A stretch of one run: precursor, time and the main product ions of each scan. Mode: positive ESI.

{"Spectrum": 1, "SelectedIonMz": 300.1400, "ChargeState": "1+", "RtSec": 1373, "peak_mz": [168.052,189.044,196.079,227.171,240.069,241.054,242.211,257.132,282.293,283.280], "relInt": [6,11,7,6,8,8,5,10,98,100]}

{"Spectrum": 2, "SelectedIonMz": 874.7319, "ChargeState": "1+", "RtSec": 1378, "peak_mz": [309.267,311.284], "relInt": [83,100]}

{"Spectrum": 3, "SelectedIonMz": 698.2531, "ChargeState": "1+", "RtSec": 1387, "peak_mz": [147.065,149.045,207.032,209.011,221.084,225.043,239.095,281.051,295.103,299.061,355.070,369.121], "relInt": [22,37,32,4,100,45,19,44,25,18,8,9]}

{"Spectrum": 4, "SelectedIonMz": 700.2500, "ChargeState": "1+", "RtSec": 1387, "peak_mz": [147.065,149.045,150.043,151.041,207.032,208.032,209.028,221.084,222.084,223.081,225.042,226.043,227.039,239.095,240.095,241.091,281.051,282.051,283.048,295.103,296.104,297.100,299.061,300.061,301.059,355.069,357.067,369.121,370.124,371.119], "relInt": [25,43,5,7,32,7,10,100,27,30,42,12,14,18,4,6,33,13,20,23,9,14,14,6,8,6,5,8,4,9]}

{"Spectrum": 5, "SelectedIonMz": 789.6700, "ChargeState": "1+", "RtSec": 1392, "peak_mz": [184.025,185.006,186.017,733.204,771.574], "relInt": [100,23,10,7,26]}

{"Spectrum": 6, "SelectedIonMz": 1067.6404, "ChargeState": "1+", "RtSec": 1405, "peak_mz": [899.455,955.517,1011.579], "relInt": [22,100,11]}

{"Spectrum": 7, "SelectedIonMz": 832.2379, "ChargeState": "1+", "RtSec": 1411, "peak_mz": [147.065,149.045,184.073,207.032,221.084,225.043,239.095,266.999,281.051,285.009,299.061,326.966,341.017,344.977,355.070,359.028,400.984,415.037,429.088], "relInt": [18,26,7,10,52,14,12,19,61,20,26,10,34,7,100,14,16,24,5]}

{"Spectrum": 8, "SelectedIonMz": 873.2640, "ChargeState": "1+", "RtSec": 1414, "peak_mz": [114.097,151.032,184.073,207.178,214.031,235.898,391.887,587.491,703.761,826.608,827.821,838.957], "relInt": [35,34,100,36,36,42,40,42,41,81,39,43]}

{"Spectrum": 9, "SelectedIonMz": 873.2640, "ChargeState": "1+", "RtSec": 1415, "peak_mz": [311.361,469.503,483.237,614.509,616.582,634.517,710.583,711.469,740.657,785.519,795.938,796.609,803.385,807.370,812.650,813.594,814.531,815.560,819.832,826.723,827.620,829.649,834.622,835.487,836.738,837.579,838.553,840.706,841.715,843.447,844.367,854.655,855.500,856.477,863.983,864.974], "relInt": [15,12,13,16,16,19,41,15,11,13,16,42,13,13,52,97,100,50,11,43,13,13,12,21,33,41,24,16,16,22,20,96,70,49,12,15]}

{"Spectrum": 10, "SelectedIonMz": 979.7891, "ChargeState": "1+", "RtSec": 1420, "peak_mz": [311.112,325.383,374.151,375.246,402.327,627.563,673.380,691.571,693.416,697.392,698.506,725.475,726.490,780.578,791.463,823.855,839.984,847.684,854.014,862.119,903.205,906.119,918.366,919.588,920.739,921.644,935.675,937.399,941.547,943.515,944.775,948.377,949.887,960.951,961.863,962.734], "relInt": [5,5,24,9,14,7,11,8,5,30,21,38,34,5,12,6,5,5,5,6,5,5,6,5,11,13,5,6,6,23,100,5,6,18,22,7]}

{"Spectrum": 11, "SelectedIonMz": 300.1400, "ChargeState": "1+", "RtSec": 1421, "peak_mz": [81.050,156.158,160.034,161.963,195.038,198.232,201.132,240.204,241.134,241.959,258.016,259.102,268.218,282.174,283.265], "relInt": [16,13,14,10,23,26,9,44,8,25,7,12,6,61,100]}

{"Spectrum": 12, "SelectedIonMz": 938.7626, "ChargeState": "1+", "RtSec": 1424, "peak_mz": [189.093,219.066,247.837,263.091,279.085,282.181,283.260,307.081,312.052,449.087,592.302,597.772,639.142,672.400,724.372,765.795,797.174,860.556], "relInt": [28,38,34,72,43,29,30,100,31,31,27,29,29,27,33,28,30,59]}

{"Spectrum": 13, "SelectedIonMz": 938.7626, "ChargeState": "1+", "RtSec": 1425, "peak_mz": [679.403,791.531,920.517,921.614], "relInt": [15,100,9,52]}

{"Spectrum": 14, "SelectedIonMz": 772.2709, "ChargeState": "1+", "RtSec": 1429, "peak_mz": [147.066,149.045,207.032,221.084,225.043,239.095,281.051,295.103,299.062,355.070,369.122], "relInt": [20,32,28,100,38,19,42,25,17,10,10]}

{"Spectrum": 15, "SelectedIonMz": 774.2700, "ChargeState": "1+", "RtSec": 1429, "peak_mz": [147.066,149.045,151.042,207.032,208.032,209.028,221.084,222.085,223.081,225.043,226.043,227.039,239.095,240.096,281.051,282.051,283.048,295.103,296.103,297.100,299.062,300.061,301.059,355.070,357.067,369.122,371.120], "relInt": [25,38,5,28,6,8,100,21,25,39,10,10,17,5,35,12,15,17,7,8,13,5,6,6,6,6,5]}

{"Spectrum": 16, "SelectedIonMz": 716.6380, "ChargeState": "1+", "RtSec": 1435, "peak_mz": [283.258,311.298,699.524], "relInt": [90,100,30]}

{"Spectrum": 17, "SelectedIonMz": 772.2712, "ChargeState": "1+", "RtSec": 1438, "peak_mz": [147.065,149.045,207.032,221.084,225.043,239.095,281.051,295.103,299.062,355.070,369.121], "relInt": [19,33,29,100,37,20,41,25,16,9,9]}

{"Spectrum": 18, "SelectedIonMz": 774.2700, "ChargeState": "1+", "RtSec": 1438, "peak_mz": [147.065,149.045,207.033,208.029,209.028,221.084,222.085,223.080,225.043,226.042,227.038,239.095,241.092,281.051,282.053,283.049,295.103,296.104,297.100,297.280,299.063,355.073,462.716,672.567], "relInt": [20,43,27,7,6,100,24,24,41,8,10,17,6,31,11,16,18,10,8,8,14,5,4,4]}

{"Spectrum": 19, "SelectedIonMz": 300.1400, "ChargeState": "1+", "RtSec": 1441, "peak_mz": [82.964,123.882,168.171,212.042,232.035,245.233,258.113,263.974,272.015,282.143,283.248], "relInt": [6,6,9,39,5,8,13,10,28,81,100]}

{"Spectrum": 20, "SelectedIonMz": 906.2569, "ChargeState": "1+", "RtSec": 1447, "peak_mz": [147.066,149.045,184.073,207.032,221.084,225.043,239.095,266.999,281.051,285.009,299.062,326.966,341.018,344.977,355.070,359.029,400.985,415.037,429.088,475.003], "relInt": [23,39,6,19,82,30,16,21,63,22,24,8,100,5,97,42,22,18,27,5]}

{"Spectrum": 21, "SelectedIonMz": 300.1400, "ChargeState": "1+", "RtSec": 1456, "peak_mz": [72.093,95.029,167.948,200.234,240.267,242.143,245.018,282.237,283.260], "relInt": [11,12,7,6,24,26,12,10,100]}

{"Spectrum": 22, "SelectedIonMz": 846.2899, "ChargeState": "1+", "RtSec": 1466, "peak_mz": [147.065,149.045,207.032,221.084,225.043,239.095,281.051,295.103,299.061,355.070,369.121], "relInt": [19,32,30,100,41,19,43,23,17,10,6]}

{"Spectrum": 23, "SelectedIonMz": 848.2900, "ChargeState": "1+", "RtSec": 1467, "peak_mz": [147.065,149.045,151.041,207.032,208.033,209.027,221.084,222.084,223.080,225.043,226.043,227.039,239.095,281.051,282.051,283.049,295.103,296.104,297.100,299.061,300.062,301.058,355.070,357.066], "relInt": [24,40,5,29,6,6,100,25,21,42,10,7,20,34,12,12,17,6,7,13,4,5,6,4]}

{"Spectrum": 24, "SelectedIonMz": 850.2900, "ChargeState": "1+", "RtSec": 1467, "peak_mz": [147.065,149.045,149.063,150.044,151.041,207.032,208.032,209.028,221.084,222.085,223.081,224.083,225.043,226.043,227.039,239.095,240.096,241.091,281.051,282.052,283.048,284.049,295.103,296.103,297.100,299.062,300.062,301.059,357.067,370.120,371.120], "relInt": [27,47,8,8,12,32,13,20,100,40,55,11,45,15,23,15,9,10,28,20,26,7,15,11,15,11,6,13,7,4,5]}

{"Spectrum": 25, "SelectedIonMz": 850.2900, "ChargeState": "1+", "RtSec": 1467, "peak_mz": [207.030,208.090,209.015,210.033,210.984,221.105,222.079,223.097,224.067,225.048,227.080,239.003,241.081,281.130,282.028,283.055,284.197,295.105,296.093,297.050,298.064,299.080,369.149,370.152,371.108,372.114,373.121,444.184,445.149,446.177,447.201,519.278,667.371,831.678,832.689,833.303], "relInt": [27,14,22,4,4,98,57,64,16,15,5,6,4,20,16,23,5,69,50,79,32,18,56,56,100,47,30,11,16,8,4,6,5,12,23,61]}

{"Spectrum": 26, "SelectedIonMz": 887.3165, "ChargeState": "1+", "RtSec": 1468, "peak_mz": [184.072,492.365,796.571,868.614,869.615], "relInt": [8,4,7,100,67]}

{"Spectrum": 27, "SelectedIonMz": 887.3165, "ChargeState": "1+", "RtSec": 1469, "peak_mz": [796.664,797.724,827.724,828.814,829.671,841.640,850.834,851.710,868.624,869.736,870.715], "relInt": [4,5,6,8,7,4,7,8,78,100,7]}

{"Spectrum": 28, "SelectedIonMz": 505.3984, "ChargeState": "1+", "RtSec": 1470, "peak_mz": [123.083,137.172,193.155,207.123,233.262,235.210,250.237,253.029,269.036,283.203,284.144,357.363,363.113,371.240,375.379,376.216,379.232,392.478,393.310,401.069,417.377,420.289,421.300,428.414,445.343,446.191,447.230,448.023,459.403,462.786,469.231,483.377,487.385,488.361,494.184,497.178], "relInt": [5,8,5,5,7,10,5,43,11,12,5,7,5,5,10,5,7,9,8,6,6,6,15,10,17,5,26,8,18,10,17,9,68,30,6,100]}

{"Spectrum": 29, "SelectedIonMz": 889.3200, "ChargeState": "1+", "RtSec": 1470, "peak_mz": [103.904,130.148,142.079,191.777,252.831,261.842,389.981,445.089,646.956,795.561,870.618,871.617], "relInt": [17,13,16,14,15,14,14,16,15,14,100,48]}

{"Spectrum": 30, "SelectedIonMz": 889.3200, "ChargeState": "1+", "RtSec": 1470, "peak_mz": [469.354,507.451,524.705,590.480,603.483,605.484,721.859,729.825,733.787,769.608,791.249,796.129,804.628,807.806,809.848,815.759,828.511,829.742,830.772,831.853,833.589,843.702,850.553,851.647,852.803,853.775,854.388,855.865,856.909,864.725,870.805,871.771,872.934,881.547], "relInt": [6,4,8,7,7,6,6,5,6,5,4,4,12,4,11,8,13,32,21,9,6,4,12,13,15,26,7,5,10,8,100,85,8,5]}

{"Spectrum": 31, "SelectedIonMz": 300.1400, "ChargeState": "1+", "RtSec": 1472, "peak_mz": [82.952,95.103,98.118,110.144,157.206,214.898,235.214,242.049,245.033,265.106,282.087,283.281], "relInt": [44,9,27,17,7,17,6,12,26,39,100,68]}

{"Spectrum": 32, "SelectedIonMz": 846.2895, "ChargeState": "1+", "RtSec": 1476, "peak_mz": [147.065,149.045,207.032,221.084,225.043,239.095,281.051,295.102,299.061,355.070,369.121], "relInt": [20,32,29,100,42,17,39,19,15,9,5]}

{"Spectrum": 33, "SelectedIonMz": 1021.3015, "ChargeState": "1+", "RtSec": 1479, "peak_mz": [159.155,161.932,184.073,228.795,239.134,241.254,270.143,278.916,282.282,301.889,322.080,433.252,765.536,882.959,962.631,963.636], "relInt": [33,30,45,30,32,30,31,33,35,35,30,31,30,36,100,36]}

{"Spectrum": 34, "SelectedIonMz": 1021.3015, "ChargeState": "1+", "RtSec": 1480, "peak_mz": [310.301,311.350,649.563,651.760,663.589,664.877,679.535,693.073,696.470,697.464,716.585,719.741,720.727,902.810,903.800,935.613,936.563,942.592,956.659,960.741,961.734,962.618,963.634,964.489,971.400,976.054,982.698,983.780,984.801,985.676,986.661,987.525,990.784,1002.800,1003.797,1004.801], "relInt": [9,6,6,14,47,10,9,9,15,6,7,11,8,21,14,12,9,7,7,25,65,100,39,7,6,9,7,6,18,25,15,6,8,40,82,12]}

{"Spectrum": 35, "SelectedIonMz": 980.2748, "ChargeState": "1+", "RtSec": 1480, "peak_mz": [147.065,149.045,207.032,221.084,225.043,239.095,266.999,281.051,285.009,295.103,299.061,324.985,326.965,341.017,344.977,355.070,359.028,400.985,415.036,429.089,475.003], "relInt": [29,46,25,81,33,14,19,100,15,5,40,4,13,91,12,71,40,12,34,19,7]}

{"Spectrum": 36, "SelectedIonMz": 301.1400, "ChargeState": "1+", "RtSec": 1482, "peak_mz": [171.087,191.058,192.193,193.928,195.203,197.025,221.273,241.287,242.958,245.096,259.280,272.146,282.319], "relInt": [35,17,14,14,15,17,16,17,37,100,10,20,10]}

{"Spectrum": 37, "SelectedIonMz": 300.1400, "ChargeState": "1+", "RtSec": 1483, "peak_mz": [142.188,171.147,189.170,199.088,226.254,236.010,239.957,242.306,245.201,259.140,273.220,282.224,283.330], "relInt": [8,4,8,6,8,9,15,17,7,9,15,23,100]}

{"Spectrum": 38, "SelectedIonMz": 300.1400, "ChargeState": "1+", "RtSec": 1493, "peak_mz": [83.063,199.212,212.241,242.917,244.151,245.149,265.330,282.295,283.195], "relInt": [19,17,13,50,21,58,25,48,100]}

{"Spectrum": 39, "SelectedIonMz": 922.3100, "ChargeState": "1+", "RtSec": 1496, "peak_mz": [147.066,149.045,150.044,151.041,184.073,207.032,208.032,209.013,209.028,221.084,222.085,223.081,225.043,226.043,227.039,239.095,240.095,281.051,282.051,283.048,295.103,296.104,297.101,299.062,300.062,301.059,355.070,357.067,369.122], "relInt": [25,40,4,4,5,33,7,5,6,100,23,19,47,10,9,19,4,40,13,12,17,6,6,17,6,6,8,4,5]}

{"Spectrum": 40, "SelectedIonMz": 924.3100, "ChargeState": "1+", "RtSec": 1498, "peak_mz": [147.065,148.064,149.045,149.062,150.044,151.041,184.073,207.032,208.032,209.028,221.084,222.085,223.080,224.081,225.043,226.043,227.039,239.094,240.095,241.091,281.051,282.051,283.048,284.048,295.103,296.104,297.100,299.062,300.062,301.059,357.067,369.122], "relInt": [30,5,46,8,7,13,15,33,13,18,100,43,53,8,47,19,26,18,7,10,31,21,25,8,14,7,8,12,9,9,6,4]}

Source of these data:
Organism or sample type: Homo sapiens
Acquired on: LTQ Velos ETD
Preparation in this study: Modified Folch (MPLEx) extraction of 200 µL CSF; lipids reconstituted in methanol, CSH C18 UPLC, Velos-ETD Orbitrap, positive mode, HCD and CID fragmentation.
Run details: method: lipidomics LC-MS/MS positive mode; material: cerebrospinal fluid; clinical group: reference population (no known metabolic disease)
Dataset: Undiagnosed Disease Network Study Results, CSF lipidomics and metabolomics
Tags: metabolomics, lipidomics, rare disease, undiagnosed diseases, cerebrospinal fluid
